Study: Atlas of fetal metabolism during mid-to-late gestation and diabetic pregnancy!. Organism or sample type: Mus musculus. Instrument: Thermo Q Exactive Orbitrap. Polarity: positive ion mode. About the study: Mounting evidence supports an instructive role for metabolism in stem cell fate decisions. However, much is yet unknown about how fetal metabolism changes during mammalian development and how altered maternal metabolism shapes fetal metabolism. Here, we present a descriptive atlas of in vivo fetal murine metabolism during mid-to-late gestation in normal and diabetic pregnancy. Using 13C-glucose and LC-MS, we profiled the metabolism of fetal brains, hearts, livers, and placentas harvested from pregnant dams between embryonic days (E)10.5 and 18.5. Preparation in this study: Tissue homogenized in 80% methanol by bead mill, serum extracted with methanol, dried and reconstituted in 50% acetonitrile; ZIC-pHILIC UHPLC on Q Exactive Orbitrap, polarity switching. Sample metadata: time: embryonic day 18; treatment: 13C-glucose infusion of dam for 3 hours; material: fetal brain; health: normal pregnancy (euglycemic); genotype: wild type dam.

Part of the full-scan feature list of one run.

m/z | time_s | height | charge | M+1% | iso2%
204.147 | 620 | 2.5e4 | - | - | -
203.140 | 620 | 1.3e4 | - | - | -
755.089 | 620 | 1.2e4 | - | - | -
711.123 | 624 | 1.1e5 | 1 | 28 | 17
245.076 | 624 | 3.4e4 | - | - | -
285.068 | 624 | 2.3e4 | - | - | -
332.052 | 624 | 1.5e4 | - | - | -
351.138 | 624 | 1.0e4 | - | - | -
270.057 | 624 | 9.4e3 | - | - | -
133.060 | 624 | 9.3e3 | - | - | -
104.117 | 627 | 8.4e4 | - | - | -
248.075 | 627 | 8.0e4 | - | - | -
104.095 | 627 | 7.0e4 | - | - | -
104.135 | 627 | 6.9e4 | - | - | -
104.080 | 627 | 4.6e4 | - | - | -
137.983 | 627 | 4.5e4 | - | - | -
212.174 | 627 | 4.5e4 | - | - | -
249.071 | 627 | 4.3e4 | - | - | -
104.114 | 627 | 3.0e4 | - | - | -
104.098 | 627 | 2.1e4 | - | - | -
397.101 | 627 | 1.8e4 | - | - | -
260.000 | 627 | 1.7e4 | - | - | -
218.974 | 627 | 1.1e4 | - | - | -
271.052 | 627 | 1.0e4 | - | - | -
330.201 | 627 | 8.4e3 | - | - | -
172.169 | 627 | 8.0e3 | - | - | -
142.938 | 630 | 1.2e5 | - | - | -
104.078 | 630 | 6.7e4 | - | - | -
104.111 | 630 | 5.5e4 | - | - | -
262.887 | 630 | 3.2e4 | - | - | -
257.931 | 630 | 3.0e4 | - | - | -
104.112 | 630 | 3.0e4 | - | - | -
164.920 | 630 | 2.7e4 | - | - | -
252.976 | 630 | 2.5e4 | - | - | -
183.964 | 630 | 2.5e4 | - | - | -
176.961 | 630 | 2.4e4 | - | - | -
244.022 | 630 | 2.4e4 | - | - | -
224.978 | 630 | 2.0e4 | - | - | -
198.943 | 630 | 2.0e4 | - | - | -
158.912 | 630 | 1.9e4 | - | - | -
206.151 | 630 | 1.7e4 | - | - | -
354.024 | 630 | 1.6e4 | - | - | -
240.914 | 630 | 1.1e4 | - | - | -
223.944 | 630 | 8.2e3 | - | - | -
132.056 | 630 | 6.4e3 | - | - | -
104.093 | 634 | 2.4e4 | - | - | -
262.896 | 634 | 1.2e4 | - | - | -
104.120 | 637 | 3.6e4 | - | - | -
117.102 | 637 | 2.6e4 | - | - | -
621.943 | 637 | 1.6e4 | - | - | -
191.127 | 637 | 7.4e3 | - | - | -
484.973 | 641 | 9.9e4 | 1 | 13 | -
547.969 | 641 | 8.4e4 | 1 | 29 | 19
506.956 | 641 | 7.7e4 | 1 | 12 | -
265.111 | 641 | 5.4e4 | 1 | 12 | -
523.969 | 641 | 5.3e4 | 1 | 22 | -
466.011 | 641 | 4.5e4 | - | - | -
528.939 | 641 | 2.4e4 | - | - | -
564.996 | 641 | 2.2e4 | - | - | -
243.136 | 641 | 2.0e4 | - | - | -
626.901 | 641 | 1.2e4 | - | - | -
270.180 | 641 | 9.8e3 | - | - | -
541.980 | 641 | 9.3e3 | - | - | -
115.075 | 641 | 7.8e3 | - | - | -
157.085 | 641 | 6.7e3 | - | - | -
118.090 | 641 | 5.8e3 | - | - | -
210.060 | 644 | 1.8e5 | - | - | -
211.064 | 644 | 7.6e4 | - | - | -
212.068 | 644 | 7.1e4 | - | - | -
230.989 | 644 | 6.6e4 | - | - | -
298.059 | 644 | 3.4e4 | - | - | -
506.941 | 644 | 3.1e4 | 1 | 32 | -
205.129 | 644 | 3.0e4 | - | - | -
213.070 | 644 | 2.8e4 | - | - | -
219.029 | 644 | 2.7e4 | - | - | -
231.992 | 644 | 2.4e4 | - | - | -
296.096 | 644 | 1.7e4 | - | - | -
524.953 | 644 | 1.5e4 | - | - | -
300.065 | 644 | 1.5e4 | - | - | -
193.034 | 644 | 1.5e4 | - | - | -
569.951 | 644 | 1.5e4 | - | - | -
257.032 | 644 | 1.4e4 | - | - | -
604.917 | 644 | 1.4e4 | - | - | -
563.947 | 644 | 1.3e4 | - | - | -
214.073 | 644 | 8.1e3 | - | - | -
129.127 | 644 | 6.7e3 | - | - | -
197.153 | 644 | 5.9e3 | - | - | -
216.019 | 648 | 1.7e5 | - | - | -
297.055 | 648 | 6.8e4 | - | - | -
218.025 | 648 | 6.3e4 | - | - | -
606.082 | 648 | 3.5e4 | 1 | 49 | -
264.070 | 648 | 3.4e4 | - | - | -
299.062 | 648 | 3.3e4 | - | - | -
232.996 | 648 | 2.6e4 | - | - | -
256.029 | 648 | 2.4e4 | - | - | -
368.039 | 648 | 1.7e4 | - | - | -
238.001 | 648 | 1.6e4 | - | - | -
278.011 | 648 | 1.6e4 | - | - | -
239.004 | 648 | 1.5e4 | - | - | -
609.091 | 648 | 1.5e4 | - | - | -
608.088 | 648 | 1.3e4 | - | - | -
274.039 | 648 | 1.3e4 | - | - | -
258.036 | 648 | 1.1e4 | - | - | -
354.005 | 648 | 9.6e3 | - | - | -
240.170 | 648 | 8.5e3 | - | - | -
406.220 | 648 | 7.2e3 | - | - | -
280.017 | 648 | 7.1e3 | - | - | -
299.053 | 648 | 6.5e3 | - | - | -
331.001 | 648 | 6.3e3 | - | - | -
236.997 | 651 | 3.4e4 | - | - | -
286.052 | 651 | 1.7e4 | - | - | -
164.091 | 651 | 9.5e3 | - | - | -
188.091 | 651 | 7.1e3 | - | - | -
104.082 | 651 | 6.6e3 | - | - | -
201.123 | 651 | 6.1e3 | - | - | -
118.073 | 651 | 5.7e3 | - | - | -
406.144 | 655 | 4.9e4 | - | - | -
189.167 | 655 | 1.5e4 | - | - | -
343.008 | 655 | 1.2e4 | - | - | -
262.142 | 655 | 1.0e4 | - | - | -
200.183 | 655 | 7.3e3 | - | - | -
212.013 | 658 | 4.3e4 | - | - | -
189.089 | 658 | 1.8e4 | - | - | -
342.005 | 658 | 1.7e4 | - | - | -
344.012 | 658 | 1.5e4 | - | - | -
189.148 | 658 | 1.3e4 | - | - | -
150.058 | 658 | 9.4e3 | - | - | -
136.104 | 658 | 7.5e3 | - | - | -
100.039 | 658 | 6.0e3 | - | - | -
216.159 | 658 | 5.8e3 | - | - | -
103.087 | 661 | 1.6e5 | - | - | -
483.990 | 661 | 1.2e5 | 1 | 9 | -
298.186 | 661 | 1.2e5 | 1 | 13 | -
190.156 | 661 | 2.9e4 | - | - | -
505.956 | 661 | 2.9e4 | - | - | -
322.991 | 661 | 2.9e4 | - | - | -
340.061 | 661 | 1.9e4 | - | - | -
527.032 | 661 | 1.7e4 | - | - | -
347.022 | 661 | 1.6e4 | - | - | -
384.966 | 661 | 1.5e4 | - | - | -
522.985 | 661 | 1.4e4 | - | - | -
505.972 | 661 | 1.3e4 | - | - | -
233.149 | 661 | 1.3e4 | - | - | -
363.987 | 661 | 1.0e4 | - | - | -
221.016 | 661 | 9.3e3 | - | - | -
306.092 | 665 | 8.3e4 | - | - | -
306.074 | 665 | 6.4e4 | - | - | -
372.033 | 665 | 3.2e4 | - | - | -
328.073 | 665 | 3.0e4 | - | - | -
175.143 | 665 | 2.6e4 | - | - | -
546.984 | 665 | 1.8e4 | - | - | -
189.129 | 665 | 1.5e4 | - | - | -
161.103 | 665 | 1.4e4 | - | - | -
189.227 | 665 | 1.3e4 | - | - | -
402.225 | 665 | 1.3e4 | - | - | -
163.075 | 665 | 6.3e3 | - | - | -
464.079 | 669 | 5.9e4 | 1 | 40 | 27
250.037 | 669 | 1.7e4 | - | - | -
133.137 | 669 | 1.5e4 | - | - | -
527.939 | 669 | 1.2e4 | - | - | -
262.906 | 669 | 1.0e4 | - | - | -
144.138 | 669 | 9.7e3 | - | - | -
205.004 | 669 | 6.7e3 | - | - | -
212.090 | 672 | 1.6e5 | - | - | -
155.078 | 672 | 5.8e4 | - | - | -
344.183 | 672 | 5.8e4 | - | - | -
424.100 | 672 | 3.4e4 | - | - | -
136.107 | 672 | 3.1e4 | - | - | -
163.107 | 672 | 2.6e4 | - | - | -
134.094 | 672 | 2.2e4 | - | - | -
177.060 | 672 | 1.7e4 | - | - | -
387.138 | 672 | 1.5e4 | - | - | -
70.066 | 672 | 1.1e4 | - | - | -
137.110 | 672 | 1.1e4 | - | - | -
134.081 | 672 | 9.7e3 | - | - | -
196.092 | 672 | 8.3e3 | - | - | -
133.056 | 676 | 2.2e4 | - | - | -
212.134 | 676 | 1.8e4 | - | - | -
195.058 | 676 | 1.1e4 | - | - | -
133.101 | 676 | 9.5e3 | - | - | -
177.086 | 676 | 7.1e3 | - | - | -
240.924 | 679 | 1.1e4 | - | - | -
186.911 | 679 | 7.6e3 | - | - | -
142.948 | 683 | 9.1e4 | - | - | -
158.921 | 683 | 1.2e4 | - | - | -
714.640 | 683 | 9.0e3 | - | - | -
214.646 | 683 | 6.8e3 | - | - | -
331.001 | 683 | 6.3e3 | - | - | -
198.007 | 683 | 6.1e3 | - | - | -
171.120 | 683 | 5.9e3 | - | - | -
203.006 | 686 | 4.3e4 | - | - | -
260.009 | 686 | 8.8e3 | - | - | -
369.248 | 690 | 1.3e5 | 1 | 18 | -
100.112 | 690 | 6.4e4 | - | - | -
164.929 | 690 | 4.4e4 | - | - | -
185.128 | 690 | 2.6e4 | - | - | -
218.983 | 690 | 2.2e4 | - | - | -
244.032 | 690 | 9.1e3 | - | - | -
143.048 | 690 | 7.5e3 | - | - | -
201.123 | 690 | 6.2e3 | - | - | -
